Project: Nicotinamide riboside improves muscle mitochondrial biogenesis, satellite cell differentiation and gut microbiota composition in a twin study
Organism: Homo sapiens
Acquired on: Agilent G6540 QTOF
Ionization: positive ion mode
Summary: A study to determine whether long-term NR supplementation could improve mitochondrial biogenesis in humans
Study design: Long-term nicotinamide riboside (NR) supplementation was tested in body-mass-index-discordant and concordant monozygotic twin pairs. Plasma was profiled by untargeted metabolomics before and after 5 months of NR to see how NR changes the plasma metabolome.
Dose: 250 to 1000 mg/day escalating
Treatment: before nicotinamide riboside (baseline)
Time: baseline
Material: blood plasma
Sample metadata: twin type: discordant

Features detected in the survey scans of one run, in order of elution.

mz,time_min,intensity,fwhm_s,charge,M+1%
213.142,1.27,4.7e2,5,-,-
148.112,1.27,4.7e2,16,-,-
597.371,1.27,4.2e2,3,-,-
192.139,1.28,2.0e3,22,-,-
619.256,1.28,1.3e3,3,1,62
391.286,1.28,7.2e2,15,-,-
218.077,1.28,6.5e2,13,-,-
1164.541,1.28,4.2e2,4,-,-
540.447,1.29,1.8e3,155,-,-
558.295,1.29,1.6e3,4,-,-
566.453,1.29,1.3e3,4,1,37
337.143,1.29,1.1e3,10,-,-
1104.558,1.29,8.3e2,2,1,111
271.165,1.29,8.3e2,3,-,-
590.454,1.29,8.0e2,4,-,-
598.382,1.29,7.9e2,4,-,-
1142.541,1.29,6.2e2,2,-,-
74.096,1.29,5.1e2,15,-,-
157.132,1.29,4.4e2,4,-,-
595.257,1.30,2.2e3,4,-,-
128.081,1.30,1.5e3,2,-,-
1080.561,1.30,1.5e3,3,1,93
574.315,1.30,1.2e3,2,-,-
1116.539,1.30,1.1e3,3,-,-
770.967,1.30,9.5e2,2,-,-
1013.655,1.30,8.5e2,2,-,-
243.134,1.30,8.1e2,3,-,-
1044.581,1.30,8.1e2,3,1,87
746.562,1.30,4.4e2,14,-,-
347.315,1.30,4.2e2,10,-,-
428.337,1.31,1.0e3,17,-,-
536.297,1.31,6.9e2,3,-,-
710.204,1.31,4.7e2,13,-,-
142.097,1.31,4.5e2,4,-,-
272.185,1.32,2.0e3,3,-,-
590.380,1.32,9.5e2,2,-,-
989.656,1.32,9.1e2,2,-,-
606.297,1.32,8.2e2,2,-,-
333.299,1.32,7.0e2,10,-,-
1130.568,1.32,5.4e2,4,-,-
